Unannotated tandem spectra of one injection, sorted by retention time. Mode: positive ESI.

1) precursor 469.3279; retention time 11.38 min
96.988	7
129.990	8
134.954	9
157.081	7
158.962	7
164.925	7
172.115	7
188.100	8
191.086	7
200.950	11
221.975	7
226.952	17
251.234	7
265.964	24
275.117	7
338.814	8
427.275	7
438.493	7
441.340	7
467.121	12
467.339	11
469.329	100

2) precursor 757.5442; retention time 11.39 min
108.081	7
129.985	6
135.004	14
226.949	12
227.199	11
239.150	8
325.219	7
482.108	7
486.890	7
490.876	6
496.069	7
507.300	9
541.138	7
569.398	7
581.396	7
618.974	6
624.858	6
676.919	6
737.484	7
755.447	36
755.865	7
757.544	100

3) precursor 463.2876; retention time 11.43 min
135.002	100
176.095	49
188.068	78
279.085	57
294.909	52
303.111	58
324.886	43
329.250	55
391.893	46
393.200	71
393.281	48
393.920	57
397.287	43
415.213	47
419.308	44
423.230	62
452.275	55
452.782	49
453.147	62
461.195	52
461.285	71
461.364	54

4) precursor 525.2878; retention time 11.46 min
129.998	9
164.073	9
217.096	8
226.216	9
226.261	9
254.138	10
257.116	9
260.094	7
287.150	8
320.012	10
321.870	9
327.189	8
341.177	9
349.098	9
379.220	11
455.233	8
455.315	11
461.431	7
522.329	18
522.595	12
523.600	32
525.289	100

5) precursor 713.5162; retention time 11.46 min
197.980	7
265.962	10
269.000	7
284.885	7
285.060	7
286.978	8
331.236	10
354.277	8
401.943	6
440.956	7
507.305	8
554.382	9
561.238	7
663.979	7
679.423	7
687.120	7
699.489	7
709.452	12
709.516	11
710.488	7
711.429	36
713.517	100

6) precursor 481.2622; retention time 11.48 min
129.990	7
165.094	8
167.148	6
188.101	8
211.892	6
217.099	6
242.169	6
281.003	6
284.077	7
319.219	6
411.241	6
414.261	6
440.922	6
441.296	23
442.299	16
443.302	7
462.432	6
474.294	14
478.398	6
479.432	6
479.495	6
481.263	100

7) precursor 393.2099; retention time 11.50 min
66.888	4
197.191	3
199.056	3
218.920	4
224.773	5
227.208	5
228.220	4
231.084	4
243.946	4
265.970	3
285.117	3
327.999	4
350.363	4
360.234	4
390.244	4
390.303	3
391.165	4
391.208	7
391.247	4
391.310	3
391.353	4
393.209	100

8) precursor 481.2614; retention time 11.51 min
156.100	7
201.121	6
247.208	6
256.258	6
261.135	6
282.188	6
287.163	7
291.237	7
298.937	7
400.367	7
410.289	6
411.221	7
412.379	7
420.496	6
440.939	6
441.297	24
478.321	7
479.260	6
479.313	6
479.392	7
479.447	6
481.261	100

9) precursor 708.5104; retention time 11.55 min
226.954	6
242.935	6
383.143	16
439.204	38
440.203	7
441.208	6
468.321	6
495.266	100
496.269	63
497.273	8
525.859	6
551.329	61
552.332	29
553.335	13
607.389	25
608.392	21
640.419	6
663.454	87
663.541	8
664.458	34
665.454	10
708.514	100

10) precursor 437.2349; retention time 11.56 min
101.055	4
130.905	5
135.007	6
150.038	5
155.172	6
162.050	5
203.099	5
203.129	5
220.076	5
289.143	4
320.867	9
326.229	4
340.945	4
346.386	5
359.872	6
381.692	4
386.054	5
406.338	4
434.761	5
435.216	6
435.373	6
437.237	100

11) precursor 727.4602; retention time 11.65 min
685.436	100
686.439	44
687.441	10
688.446	2
727.459	2

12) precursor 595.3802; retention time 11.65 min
120.988	6
175.098	5
186.086	7
188.928	6
214.981	6
217.122	6
293.243	6
309.070	6
311.292	7
363.302	5
431.914	6
447.366	7
457.170	6
525.224	6
525.287	17
542.263	6
544.977	6
548.615	7
559.815	6
592.604	6
593.412	11
595.382	100

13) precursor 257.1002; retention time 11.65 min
173.108	8
195.112	8
240.136	8
240.169	8
255.161	7
255.184	8
255.246	7
257.099	100

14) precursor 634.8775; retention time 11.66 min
129.987	13
134.086	12
149.101	13
158.962	48
184.891	14
226.951	43
294.932	14
301.205	12
339.096	15
362.925	100
364.924	14
366.987	14
407.203	13
430.913	28
431.909	15
498.903	12
501.891	12
506.193	12
554.869	13
569.311	34
585.977	12
617.425	16

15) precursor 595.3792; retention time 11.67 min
61.939	6
180.954	7
226.955	10
230.117	6
242.928	5
255.144	6
257.141	6
268.954	6
283.265	7
311.289	7
346.048	6
362.932	6
375.220	5
407.963	6
430.923	6
525.397	5
526.297	8
531.402	7
593.323	9
593.399	6
593.471	6
595.380	100

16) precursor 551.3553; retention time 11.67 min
114.057	6
171.065	6
216.100	6
220.176	5
227.208	6
298.273	6
381.291	6
406.686	6
407.272	6
425.217	6
455.309	6
465.239	7
481.259	26
482.258	10
499.559	6
507.192	6
529.176	6
538.424	6
548.625	7
549.336	10
549.818	6
551.354	100

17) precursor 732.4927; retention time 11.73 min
336.828	4
439.200	5
495.266	34
496.267	12
551.326	14
552.326	4
607.388	6
663.456	29
664.456	13
665.457	7
686.438	8
687.298	4
687.443	100
688.442	43
689.453	10
698.379	4
712.462	4
728.464	17
729.477	4
730.457	4
730.504	4
732.500	5

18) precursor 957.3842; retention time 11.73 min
149.145	11
158.964	39
226.951	100
265.974	13
270.759	10
281.934	11
293.139	16
293.178	20
294.001	13
294.941	47
297.127	12
297.203	10
298.209	11
299.186	18
299.220	12
299.340	10
301.126	28
552.365	12
554.124	11
571.109	11
685.434	20
686.438	14

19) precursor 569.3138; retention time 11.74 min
69.998	10
129.992	9
131.822	10
160.121	13
200.956	11
201.040	9
215.055	11
217.915	11
223.121	13
226.952	32
227.949	10
289.190	10
362.926	29
367.212	10
430.912	24
468.303	13
481.200	10
485.193	13
555.376	10
566.141	10
566.284	17
569.313	100

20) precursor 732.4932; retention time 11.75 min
158.968	5
360.778	5
439.201	8
459.898	4
467.464	4
495.267	21
496.276	6
551.327	16
552.344	6
565.394	4
607.396	5
663.450	33
664.455	11
665.465	4
669.424	4
686.437	12
687.104	4
687.442	100
688.445	37
689.451	11
728.459	25
730.472	8

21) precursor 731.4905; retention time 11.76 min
158.965	1
439.204	1
495.265	5
496.266	1
551.327	2
607.385	1
663.453	11
664.453	5
665.454	2
685.127	1
685.435	8
686.346	1
686.440	100
686.799	1
686.855	1
687.443	66
688.447	15
689.454	4
727.461	7
728.468	4
729.465	2
731.481	3

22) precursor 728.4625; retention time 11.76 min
685.438	100
686.440	49
687.443	12
688.445	2

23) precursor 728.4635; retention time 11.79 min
685.438	100
686.440	53
687.442	10
688.443	2

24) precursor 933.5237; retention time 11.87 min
217.111	11
226.948	13
265.961	12
267.182	9
269.174	9
269.209	13
270.974	21
271.080	100
271.153	9
271.183	14
272.077	22
272.202	22
273.093	33
273.168	16
273.207	9
274.098	16
274.217	9
275.068	9
275.106	10
344.005	10
362.924	9
563.390	9

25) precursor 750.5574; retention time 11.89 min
105.877	3
252.166	3
439.131	3
440.219	3
495.268	11
496.270	4
496.344	4
551.330	4
553.336	6
632.757	3
634.049	3
663.450	8
664.453	8
680.818	3
683.432	3
684.439	4
685.433	100
686.440	34
686.512	3
687.441	8
688.446	4
725.999	3

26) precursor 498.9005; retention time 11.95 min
90.979	5
108.029	5
133.084	5
158.964	35
159.977	5
195.140	7
226.952	100
227.959	6
242.284	5
259.729	6
273.226	5
287.960	5
294.935	7
298.865	5
315.162	5
335.326	6
362.926	24
456.315	7
457.341	5
458.951	6
496.511	7
497.234	13

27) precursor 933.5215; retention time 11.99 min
87.949	10
135.005	10
179.920	10
213.142	9
265.962	20
267.149	10
269.104	14
269.133	13
271.078	100
271.118	20
271.187	10
272.083	18
272.119	10
272.295	10
273.094	45
273.165	41
275.113	11
386.977	10
430.919	13
685.440	13
846.490	10
931.579	12

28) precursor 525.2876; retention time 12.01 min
133.081	9
210.146	13
228.198	7
244.226	7
254.147	8
279.144	10
298.346	8
323.180	9
324.039	8
350.213	10
392.038	9
403.154	8
452.130	9
454.893	7
455.113	8
481.304	12
499.523	7
502.373	9
518.333	8
522.346	10
523.357	7
525.287	100

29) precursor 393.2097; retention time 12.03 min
79.946	5
129.987	7
158.967	7
175.219	7
186.130	6
191.031	7
202.920	7
216.217	6
226.949	4
230.045	8
256.972	6
277.180	7
390.173	7
391.117	6
391.152	7
391.202	6
391.235	7
393.211	100

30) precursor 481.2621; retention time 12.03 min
209.043	6
212.248	9
255.787	9
283.185	9
317.316	9
403.430	6
423.041	7
439.123	6
441.181	6
441.291	20
443.260	6
458.857	6
461.187	7
478.232	16
478.297	7
479.246	6
481.261	100

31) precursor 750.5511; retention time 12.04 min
135.002	7
270.976	7
406.960	4
419.246	9
419.741	5
439.203	4
495.268	13
496.267	4
496.384	4
551.334	9
552.344	9
655.433	5
663.450	17
664.453	5
665.453	6
685.019	4
685.435	100
685.570	6
686.440	31
686.639	4
687.436	9
725.484	8

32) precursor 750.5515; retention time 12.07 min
91.108	3
94.050	3
177.124	4
247.201	3
270.981	6
291.233	4
305.214	4
439.202	5
469.350	4
495.268	6
496.269	4
496.797	4
498.537	3
552.328	4
553.492	5
662.441	4
663.458	8
664.445	11
685.436	100
686.436	38
687.444	7
748.407	4

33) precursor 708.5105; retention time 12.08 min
129.990	3
307.113	2
327.071	3
383.144	7
384.149	5
439.206	27
440.205	8
495.266	100
496.271	28
497.276	5
551.331	55
552.333	21
553.342	9
554.345	3
607.390	21
608.391	11
663.378	3
663.455	63
664.458	28
665.459	4
706.478	7
708.512	77

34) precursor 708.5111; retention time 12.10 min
327.075	4
383.143	5
384.148	5
439.204	31
440.207	11
441.206	4
495.268	100
496.271	35
497.270	9
551.329	43
552.332	17
553.342	4
607.392	18
608.393	7
639.398	4
663.456	81
663.554	3
664.458	42
665.457	9
705.476	4
706.866	4
708.513	85

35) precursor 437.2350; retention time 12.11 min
67.071	4
129.994	6
137.136	6
158.970	5
165.010	5
167.125	4
299.082	4
315.106	5
322.073	4
329.233	5
357.822	5
375.197	5
381.335	5
389.722	5
407.887	5
410.387	4
429.170	6
435.159	4
435.223	6
437.236	100

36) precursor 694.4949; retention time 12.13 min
297.182	10
334.994	11
362.178	10
363.686	11
409.271	10
430.911	15
436.734	10
439.204	19
440.205	32
495.267	100
496.273	56
497.283	18
525.302	11
551.329	67
552.327	18
607.394	32
608.391	26
663.454	83
664.455	58
665.474	13
675.620	10
694.491	62

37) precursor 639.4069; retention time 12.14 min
102.043	2
129.987	3
137.019	2
226.952	4
268.961	2
322.159	3
362.930	4
379.914	2
406.960	2
430.915	5
431.915	4
432.027	3
498.905	2
503.039	2
551.412	2
569.309	2
619.388	3
620.362	2
635.461	2
637.393	5
637.453	3
639.409	100

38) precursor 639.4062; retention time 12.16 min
154.007	5
199.008	4
245.138	4
256.953	5
283.272	4
352.179	4
437.861	4
440.153	4
523.138	5
553.300	8
561.888	4
569.312	5
581.761	5
582.193	4
599.517	4
603.332	4
619.437	5
635.603	4
637.038	4
637.401	6
637.681	4
639.407	100

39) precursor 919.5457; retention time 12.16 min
69.052	3
151.991	3
200.950	4
221.924	3
227.082	3
239.156	3
243.946	3
255.122	4
255.154	6
255.191	4
256.937	3
257.065	3
257.101	100
257.136	6
257.178	4
258.106	11
259.081	8
261.131	27
262.110	3
551.343	3
789.991	3
894.903	3

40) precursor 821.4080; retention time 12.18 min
157.104	4
158.103	4
158.192	4
160.113	4
160.904	4
161.105	6
162.127	8
162.154	4
164.118	4
164.144	4
265.954	8
305.265	5
443.872	4
607.388	5
685.435	100
685.553	4
686.438	42
687.435	14
688.420	5
722.940	4
790.507	4
817.523	6

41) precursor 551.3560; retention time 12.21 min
156.081	5
172.070	6
178.992	6
184.107	6
226.962	8
232.128	6
271.190	7
281.056	6
313.186	6
332.892	6
453.167	6
458.775	5
478.706	6
480.274	6
481.258	14
528.050	5
548.382	5
548.582	7
548.974	6
549.376	6
549.445	5
551.356	100

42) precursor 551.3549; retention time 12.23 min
99.048	8
127.035	13
183.102	7
215.089	8
271.980	9
298.350	15
311.300	14
312.303	7
322.344	8
338.077	7
415.982	8
427.715	9
465.255	11
481.264	22
481.343	10
482.111	9
485.017	8
509.385	7
531.429	9
548.857	8
549.258	8
551.356	100

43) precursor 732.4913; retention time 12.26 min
439.201	6
488.894	3
495.269	35
496.271	12
508.389	4
525.954	3
551.328	16
552.326	5
607.398	6
608.398	8
609.396	5
663.451	41
664.455	13
665.457	7
686.439	19
687.442	100
688.445	33
689.442	5
705.473	3
728.462	6
729.464	7
732.499	6

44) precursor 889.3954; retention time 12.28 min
129.145	11
158.964	37
172.019	10
225.206	11
226.954	100
227.093	39
227.131	23
227.153	27
228.138	15
229.108	19
229.144	55
230.103	15
230.152	11
231.084	36
231.217	10
277.217	11
293.016	11
497.276	10
685.436	31
686.448	21
887.511	17
887.681	14

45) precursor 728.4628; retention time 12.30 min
685.437	100
686.440	56
687.442	12
688.446	2

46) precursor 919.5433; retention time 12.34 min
59.908	2
134.866	3
175.093	2
181.155	3
203.068	2
212.132	2
239.966	2
257.100	100
258.105	17
259.080	5
259.114	4
259.211	3
261.132	23
262.135	5
265.962	3
423.918	2
577.517	2
604.394	2
677.972	2
685.436	6
790.011	4
917.575	3

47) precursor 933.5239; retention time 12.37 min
135.001	10
161.013	9
226.957	14
242.178	9
254.230	9
257.064	11
269.133	9
269.212	15
270.981	15
271.081	100
272.079	13
273.097	30
273.171	17
274.081	9
274.126	10
274.169	8
274.207	9
275.109	9
312.296	9
430.920	18
517.840	9
805.503	12

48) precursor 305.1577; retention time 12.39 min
141.951	4
191.161	4
213.142	4
250.944	5
276.250	4
289.179	5
289.315	4
301.856	3
303.103	10
303.140	17
303.197	5
305.158	100

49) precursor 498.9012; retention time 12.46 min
135.931	5
140.082	6
156.999	6
158.143	6
226.952	100
227.956	5
254.788	6
294.939	8
330.902	5
331.097	5
362.926	13
430.930	5
441.306	5
455.307	7
457.340	5
459.905	5
495.458	5
495.559	5
496.254	12
497.235	8
497.264	7
497.356	5

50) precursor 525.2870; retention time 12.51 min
74.932	5
96.087	5
122.100	6
143.091	6
173.079	5
184.983	5
195.140	5
212.813	5
253.070	5
303.155	5
343.945	7
356.238	7
375.108	6
389.187	6
437.248	9
458.115	5
522.336	5
522.599	8
523.254	5
523.315	9
523.594	5
525.285	100

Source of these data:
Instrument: maXis
Run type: blank
Dataset: Pseudomonas Isolates HumanLung CF
